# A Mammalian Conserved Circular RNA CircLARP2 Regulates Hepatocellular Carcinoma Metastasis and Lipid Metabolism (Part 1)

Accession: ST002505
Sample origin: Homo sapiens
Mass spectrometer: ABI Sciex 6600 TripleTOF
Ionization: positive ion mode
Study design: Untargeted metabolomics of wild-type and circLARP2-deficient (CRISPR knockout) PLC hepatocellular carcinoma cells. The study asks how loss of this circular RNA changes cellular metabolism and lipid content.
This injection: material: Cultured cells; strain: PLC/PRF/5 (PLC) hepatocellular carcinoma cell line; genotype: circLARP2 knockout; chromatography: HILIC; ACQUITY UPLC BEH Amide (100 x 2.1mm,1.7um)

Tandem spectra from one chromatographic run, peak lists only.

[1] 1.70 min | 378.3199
• ion 272.253: 100
• ion 316.267: 45
• ion 228.235: 30
• ion 272.286: 30
• ion 316.320: 30
• ion 45.035: 15
• ion 74.058: 15
• ion 146.112: 15
• ion 210.215: 15
• ion 318.097: 15

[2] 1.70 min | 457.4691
• ion 228.227: 100
• ion 256.269: 80
• ion 457.463: 14
• ion 284.292: 10
• ion 399.032: 7
• ion 71.082: 3
• ion 89.059: 3
• ion 136.069: 3
• ion 200.199: 3
• ion 200.211: 3
• ion 212.232: 3
• ion 439.221: 3

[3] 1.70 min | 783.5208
• ion 724.496: 100
• ion 184.082: 96
• ion 723.531: 30
• ion 185.071: 23
• ion 600.475: 23
• ion 600.496: 23
• ion 723.497: 15
• ion 724.556: 15
• ion 725.574: 15
• ion 146.978: 8
• ion 228.242: 8
• ion 577.525: 8
• ion 578.545: 8
• ion 599.474: 8
• ion 599.505: 8
• ion 723.467: 8
• ion 725.536: 8
• ion 781.061: 8

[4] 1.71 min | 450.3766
• ion 450.377: 100
• ion 300.298: 28
• ion 344.310: 28
• ion 300.272: 14
• ion 388.342: 14
• ion 98.986: 7
• ion 155.060: 7
• ion 330.341: 7
• ion 344.289: 7

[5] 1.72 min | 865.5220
• ion 865.512: 100
• ion 780.547: 67
• ion 832.581: 67
• ion 725.522: 33
• ion 807.560: 33
• ion 862.935: 33

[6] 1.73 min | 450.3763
• ion 344.305: 100
• ion 300.281: 67
• ion 388.334: 67
• ion 45.032: 33
• ion 133.088: 33
• ion 300.298: 33
• ion 388.348: 33

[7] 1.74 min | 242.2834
• ion 134.057: 100
• ion 43.056: 27
• ion 71.083: 27
• ion 152.071: 27
• ion 45.034: 13
• ion 46.062: 13
• ion 46.069: 13
• ion 57.065: 13
• ion 77.031: 13
• ion 80.048: 13
• ion 88.072: 13
• ion 91.051: 13
• ion 92.057: 13
• ion 96.074: 13
• ion 106.063: 13
• ion 123.061: 13
• ion 124.072: 13
• ion 150.054: 13

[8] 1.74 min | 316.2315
• ion 58.062: 100
• ion 101.045: 100
• ion 136.058: 100
• ion 184.059: 100
• ion 212.232: 100
• ion 227.188: 100
• ion 280.264: 100
• ion 288.081: 100

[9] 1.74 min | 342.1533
• ion 120.077: 100
• ion 91.052: 50
• ion 162.088: 50
• ion 180.089: 50
• ion 306.127: 50

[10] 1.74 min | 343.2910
• ion 240.226: 100
• ion 282.282: 100
• ion 76.021: 50
• ion 141.997: 50
• ion 213.030: 50
• ion 238.090: 50
• ion 240.239: 50

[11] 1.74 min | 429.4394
• ion 256.258: 100
• ion 200.201: 80
• ion 147.065: 40
• ion 200.211: 40
• ion 228.220: 40
• ion 228.239: 40
• ion 326.289: 40
• ion 326.302: 40
• ion 73.043: 20
• ion 228.208: 20
• ion 268.282: 20
• ion 268.301: 20
• ion 326.264: 20
• ion 341.001: 20

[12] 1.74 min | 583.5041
• ion 583.212: 100
• ion 583.246: 100
• ion 583.409: 100
• ion 583.480: 100

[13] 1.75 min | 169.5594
• ion 134.060: 100
• ion 152.073: 19
• ion 77.038: 14
• ion 124.078: 8
• ion 79.054: 7
• ion 106.066: 6
• ion 80.051: 4
• ion 96.080: 4
• ion 123.064: 3
• ion 94.064: 2
• ion 81.057: 2
• ion 67.051: 1
• ion 95.067: 1
• ion 122.061: 1
• ion 137.050: 1
• ion 151.054: 1

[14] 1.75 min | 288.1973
• ion 226.252: 100
• ion 58.068: 67
• ion 154.057: 67
• ion 270.247: 67
• ion 57.065: 33
• ion 71.078: 33
• ion 71.087: 33
• ion 73.027: 33
• ion 83.082: 33
• ion 88.071: 33
• ion 102.085: 33
• ion 106.079: 33
• ion 109.096: 33
• ion 156.076: 33
• ion 169.971: 33
• ion 226.269: 33
• ion 270.286: 33

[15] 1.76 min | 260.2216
• ion 86.092: 100
• ion 86.100: 100
• ion 144.061: 100
• ion 242.201: 100
• ion 55.061: 50
• ion 70.065: 50
• ion 72.081: 50
• ion 84.042: 50
• ion 106.084: 50
• ion 130.062: 50
• ion 144.073: 50
• ion 155.054: 50
• ion 161.094: 50
• ion 242.217: 50
• ion 242.232: 50

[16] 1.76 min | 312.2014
• ion 60.078: 100
• ion 69.066: 100
• ion 89.054: 100
• ion 149.020: 100
• ion 182.046: 100
• ion 249.121: 100

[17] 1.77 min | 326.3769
• ion 121.094: 100
• ion 186.225: 100
• ion 43.054: 50
• ion 67.054: 50
• ion 93.060: 50
• ion 227.137: 50
• ion 237.065: 50

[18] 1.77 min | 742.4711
• ion 184.078: 100
• ion 601.519: 84
• ion 683.454: 39
• ion 742.478: 39
• ion 683.421: 29
• ion 601.481: 20
• ion 601.554: 20
• ion 682.444: 20
• ion 162.953: 10
• ion 559.460: 10
• ion 599.501: 10
• ion 682.422: 10

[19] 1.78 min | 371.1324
• ion 89.060: 100
• ion 133.084: 52
• ion 45.035: 42
• ion 129.053: 19
• ion 73.046: 12
• ion 83.046: 12
• ion 266.997: 12
• ion 268.268: 12
• ion 71.089: 6
• ion 95.088: 6
• ion 101.057: 6
• ion 111.041: 6
• ion 153.003: 6
• ion 261.017: 6
• ion 265.014: 6
• ion 268.247: 6
• ion 272.072: 6
• ion 289.074: 6

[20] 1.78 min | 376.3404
• ion 284.296: 100
• ion 284.313: 32
• ion 57.034: 16
• ion 102.084: 16
• ion 244.088: 16
• ion 257.088: 16
• ion 358.116: 16

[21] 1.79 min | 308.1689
• ion 86.093: 100
• ion 128.108: 100
• ion 97.026: 33
• ion 101.059: 33
• ion 146.111: 33
• ion 156.056: 33
• ion 157.073: 33
• ion 219.071: 33

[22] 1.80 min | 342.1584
• ion 162.091: 100
• ion 120.076: 50
• ion 296.291: 50
• ion 57.072: 25
• ion 87.041: 25
• ion 91.058: 25
• ion 92.059: 25
• ion 105.069: 25
• ion 144.074: 25
• ion 258.108: 25
• ion 296.071: 25
• ion 324.315: 25

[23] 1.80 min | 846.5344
• ion 846.529: 100
• ion 184.070: 54
• ion 766.547: 27
• ion 766.609: 27
• ion 787.452: 27
• ion 843.960: 27
• ion 625.527: 14
• ion 828.591: 14

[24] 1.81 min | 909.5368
• ion 808.597: 100
• ion 283.016: 50
• ion 649.504: 50
• ion 808.530: 50
• ion 824.563: 50

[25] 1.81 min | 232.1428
• ion 161.078: 100
• ion 160.072: 33
• ion 133.089: 28
• ion 132.080: 7
• ion 146.068: 7
• ion 102.087: 4
• ion 105.059: 4
• ion 119.040: 4
• ion 150.066: 4
• ion 43.053: 2
• ion 57.030: 2
• ion 69.068: 2
• ion 78.045: 2
• ion 106.076: 2
• ion 106.085: 2
• ion 107.060: 2
• ion 116.060: 2
• ion 118.058: 2

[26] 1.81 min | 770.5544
• ion 184.072: 100
• ion 711.445: 21
• ion 711.426: 15
• ion 629.526: 10
• ion 185.078: 8
• ion 727.483: 8
• ion 89.061: 5
• ion 164.002: 5
• ion 629.569: 5
• ion 727.460: 5
• ion 124.995: 3
• ion 162.949: 3
• ion 162.960: 3
• ion 186.072: 3
• ion 587.431: 3
• ion 587.479: 3
• ion 628.508: 3
• ion 647.500: 3

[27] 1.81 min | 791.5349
• ion 184.072: 100
• ion 650.511: 53
• ion 185.080: 18
• ion 649.529: 18
• ion 732.475: 14
• ion 770.489: 9
• ion 550.323: 5
• ion 649.486: 5
• ion 649.540: 5
• ion 650.557: 5
• ion 732.525: 5
• ion 759.606: 5
• ion 770.556: 5
• ion 774.598: 5

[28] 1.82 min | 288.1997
• ion 116.069: 100
• ion 88.072: 50
• ion 106.082: 50
• ion 127.957: 50
• ion 168.992: 50
• ion 169.960: 50
• ion 217.139: 50

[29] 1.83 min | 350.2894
• ion 244.230: 100
• ion 288.243: 63
• ion 89.061: 31
• ion 146.119: 31
• ion 244.248: 31
• ion 45.031: 16
• ion 70.060: 16
• ion 84.082: 16
• ion 156.171: 16
• ion 200.197: 16
• ion 218.082: 16
• ion 256.265: 16
• ion 288.272: 16
• ion 332.266: 16

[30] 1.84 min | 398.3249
• ion 85.030: 100
• ion 97.099: 50
• ion 269.049: 50
• ion 60.079: 25
• ion 89.059: 25
• ion 109.099: 25
• ion 111.112: 25
• ion 143.113: 25
• ion 149.138: 25
• ion 338.339: 25
• ion 352.366: 25

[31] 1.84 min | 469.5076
• ion 256.260: 100
• ion 284.299: 100
• ion 258.257: 50
• ion 258.289: 50
• ion 283.170: 50
• ion 284.282: 50

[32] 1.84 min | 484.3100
• ion 44.051: 100
• ion 399.020: 100
• ion 89.063: 50
• ion 177.112: 50
• ion 282.182: 50
• ion 395.226: 50
• ion 395.262: 50

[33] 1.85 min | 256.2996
• ion 45.035: 100
• ion 57.070: 50
• ion 71.085: 50
• ion 89.059: 50
• ion 211.069: 50

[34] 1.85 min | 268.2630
• ion 123.074: 100
• ion 81.043: 50
• ion 122.065: 50
• ion 123.084: 50
• ion 124.084: 50
• ion 240.152: 50
• ion 69.065: 25
• ion 82.051: 25
• ion 125.082: 25
• ion 125.099: 25
• ion 136.059: 25
• ion 140.103: 25
• ion 210.139: 25
• ion 238.135: 25

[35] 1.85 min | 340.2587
• ion 322.263: 100
• ion 84.082: 50
• ion 136.061: 50
• ion 209.160: 50
• ion 226.212: 50
• ion 228.165: 50
• ion 282.293: 50
• ion 313.091: 50
• ion 322.228: 50

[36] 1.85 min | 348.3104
• ion 256.251: 100
• ion 88.080: 18
• ion 55.049: 9
• ion 57.068: 9
• ion 70.063: 9
• ion 88.072: 9
• ion 91.054: 9
• ion 102.095: 9
• ion 162.025: 9
• ion 330.289: 9

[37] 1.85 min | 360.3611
• ion 91.051: 100
• ion 268.296: 75
• ion 91.058: 25
• ion 243.092: 25
• ion 244.090: 25

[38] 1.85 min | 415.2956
• ion 89.061: 100
• ion 133.091: 62
• ion 119.081: 46
• ion 45.033: 31
• ion 312.259: 15
• ion 312.276: 15
• ion 326.970: 15
• ion 387.160: 15

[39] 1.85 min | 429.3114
• ion 326.307: 100
• ion 429.314: 100
• ion 98.986: 50
• ion 200.199: 50
• ion 256.258: 50
• ion 326.284: 50
• ion 411.284: 50

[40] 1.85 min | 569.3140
• ion 184.076: 100

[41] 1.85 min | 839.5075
• ion 754.518: 100
• ion 754.548: 67
• ion 754.487: 33

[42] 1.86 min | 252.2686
• ion 136.062: 100
• ion 146.094: 50
• ion 43.020: 25
• ion 67.050: 25
• ion 79.054: 25
• ion 127.946: 25
• ion 136.053: 25
• ion 234.123: 25

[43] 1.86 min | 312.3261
• ion 81.072: 100
• ion 294.320: 100
• ion 45.030: 50
• ion 57.073: 50
• ion 59.052: 50
• ion 62.057: 50
• ion 69.066: 50
• ion 69.074: 50
• ion 83.080: 50
• ion 87.037: 50
• ion 103.022: 50
• ion 135.069: 50
• ion 136.061: 50
• ion 250.096: 50
• ion 264.267: 50

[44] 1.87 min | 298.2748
• ion 136.062: 100
• ion 61.012: 8
• ion 97.030: 3
• ion 75.025: 3
• ion 119.035: 2
• ion 103.022: 1

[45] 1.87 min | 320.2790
• ion 136.069: 100
• ion 228.226: 100
• ion 88.069: 33
• ion 91.051: 33
• ion 136.054: 33
• ion 159.108: 33

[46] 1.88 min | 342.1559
• ion 120.075: 100
• ion 87.044: 50
• ion 158.975: 50

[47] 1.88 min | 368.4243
• ion 368.419: 100
• ion 160.045: 91
• ion 217.068: 74
• ion 114.034: 61
• ion 218.061: 58
• ion 161.039: 32
• ion 90.057: 25
• ion 203.042: 25
• ion 221.047: 25
• ion 71.067: 20
• ion 91.056: 20
• ion 115.045: 20
• ion 92.058: 15
• ion 172.041: 15
• ion 172.056: 15
• ion 202.026: 15
• ion 220.051: 15
• ion 336.122: 15

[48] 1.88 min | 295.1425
• ion 163.096: 100
• ion 163.089: 67
• ion 93.068: 33
• ion 109.099: 33
• ion 136.059: 33
• ion 151.112: 33

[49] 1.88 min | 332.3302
• ion 332.327: 100
• ion 91.054: 82
• ion 240.269: 37
• ion 58.064: 22

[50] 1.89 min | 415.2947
• ion 89.057: 100
• ion 119.087: 82
• ion 45.033: 39
• ion 133.081: 39
• ion 312.271: 16
• ion 312.289: 16
• ion 312.306: 16
• ion 73.061: 8
• ion 85.022: 8
• ion 87.041: 8
• ion 95.085: 8
• ion 104.064: 8
• ion 177.108: 8
• ion 283.162: 8
• ion 326.969: 8

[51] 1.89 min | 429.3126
• ion 429.311: 100
• ion 326.304: 80
• ion 326.294: 60
• ion 268.302: 40
• ion 412.282: 40
• ion 70.063: 20
• ion 98.987: 20
• ion 144.010: 20
• ion 147.056: 20
• ion 197.138: 20
• ion 228.222: 20
• ion 256.258: 20
• ion 256.276: 20
• ion 326.261: 20

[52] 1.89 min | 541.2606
• ion 541.255: 100
• ion 89.061: 23
• ion 298.093: 23
• ion 133.083: 12
• ion 136.059: 12
• ion 284.289: 12
• ion 328.190: 12

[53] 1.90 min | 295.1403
• ion 163.093: 100
• ion 95.049: 25
• ion 95.089: 25
• ion 136.053: 25
• ion 149.023: 25

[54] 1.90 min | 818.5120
• ion 184.078: 100
• ion 770.504: 17
• ion 770.559: 17
• ion 770.590: 17
• ion 677.514: 9
• ion 677.577: 9
• ion 760.589: 9
• ion 816.038: 9
• ion 816.110: 9

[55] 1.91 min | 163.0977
• ion 45.035: 100
• ion 117.055: 100
• ion 135.061: 100
• ion 77.037: 50
• ion 108.044: 50
• ion 163.098: 50

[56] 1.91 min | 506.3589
• ion 506.359: 100
• ion 104.107: 50
• ion 240.095: 50

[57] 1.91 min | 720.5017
• ion 184.066: 100
• ion 185.073: 19
• ion 186.066: 9
• ion 579.518: 9
• ion 579.579: 9

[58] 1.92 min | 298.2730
• ion 136.063: 100
• ion 61.010: 7
• ion 75.025: 3
• ion 97.030: 3
• ion 119.035: 1
• ion 280.271: 1
• ion 145.032: 1

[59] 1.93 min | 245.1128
• ion 81.071: 100
• ion 93.071: 100
• ion 69.071: 67
• ion 108.092: 67
• ion 164.157: 67
• ion 181.182: 67
• ion 241.074: 67
• ion 241.297: 67
• ion 55.014: 33
• ion 58.075: 33
• ion 67.057: 33
• ion 70.079: 33
• ion 71.088: 33
• ion 72.089: 33
• ion 82.075: 33
• ion 83.084: 33
• ion 84.083: 33
• ion 86.057: 33

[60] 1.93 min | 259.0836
• ion 71.088: 100
• ion 112.046: 100
• ion 127.067: 100
• ion 43.053: 50
• ion 79.053: 50
• ion 188.084: 50
• ion 214.062: 50

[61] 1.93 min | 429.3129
• ion 429.318: 100
• ion 268.301: 67
• ion 326.274: 67
• ion 69.068: 33
• ion 312.354: 33
• ion 326.299: 33
• ion 412.271: 33

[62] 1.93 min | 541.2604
• ion 327.204: 100

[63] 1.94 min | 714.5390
• ion 184.070: 100
• ion 573.486: 80
• ion 573.466: 40
• ion 184.057: 20
• ion 325.259: 20
• ion 531.457: 20
• ion 573.536: 20
• ion 655.409: 20
• ion 655.445: 20

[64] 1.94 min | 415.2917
• ion 89.061: 100
• ion 119.081: 75
• ion 45.032: 50
• ion 133.084: 50
• ion 312.269: 50
• ion 89.049: 25
• ion 254.293: 25
• ion 355.067: 25

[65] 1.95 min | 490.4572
• ion 351.320: 100
• ion 140.139: 67
• ion 377.325: 67
• ion 351.349: 33
• ion 377.333: 33
• ion 427.127: 33

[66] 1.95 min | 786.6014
• ion 786.599: 100
• ion 184.074: 56

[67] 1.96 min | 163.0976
• ion 45.034: 100
• ion 77.042: 67
• ion 41.035: 33
• ion 43.018: 33
• ion 45.040: 33
• ion 107.060: 33
• ion 108.041: 33
• ion 117.055: 33
• ion 118.051: 33
• ion 130.067: 33
• ion 135.050: 33
• ion 148.067: 33
• ion 148.082: 33

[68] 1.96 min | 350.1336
• ion 218.088: 100
• ion 45.037: 17
• ion 173.071: 17
• ion 200.087: 17
• ion 244.237: 17
• ion 69.032: 8
• ion 70.065: 8
• ion 84.056: 8
• ion 89.055: 8
• ion 96.052: 8
• ion 173.051: 8
• ion 182.189: 8
• ion 200.063: 8
• ion 244.208: 8
• ion 278.085: 8
• ion 288.260: 8

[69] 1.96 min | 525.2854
• ion 525.284: 100
• ion 184.070: 5

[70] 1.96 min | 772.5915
• ion 184.076: 100
• ion 770.164: 3
• ion 86.096: 3
• ion 631.551: 3
• ion 713.417: 3
• ion 770.223: 3
• ion 125.000: 2
• ion 185.065: 2
• ion 713.481: 2
• ion 729.473: 2
• ion 729.496: 2
• ion 770.196: 2

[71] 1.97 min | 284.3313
• ion 284.334: 100
• ion 60.083: 16
• ion 57.070: 8
• ion 60.042: 4
• ion 85.104: 4
• ion 88.019: 4
• ion 136.059: 4
• ion 155.079: 4
• ion 165.064: 4
• ion 181.057: 4
• ion 182.074: 4
• ion 183.086: 4
• ion 195.074: 4
• ion 210.056: 4
• ion 211.069: 4
• ion 221.057: 4
• ion 238.079: 4
• ion 266.288: 4

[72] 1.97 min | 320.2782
• ion 228.229: 100
• ion 57.068: 25
• ion 58.063: 25
• ion 70.060: 25
• ion 102.087: 25
• ion 126.056: 25

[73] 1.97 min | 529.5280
• ion 256.271: 100
• ion 284.285: 100
• ion 122.072: 50
• ion 312.324: 50
• ion 408.311: 50
• ion 228.224: 25
• ion 284.270: 25

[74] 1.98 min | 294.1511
• ion 162.079: 100
• ion 87.043: 33
• ion 114.094: 33
• ion 216.119: 33
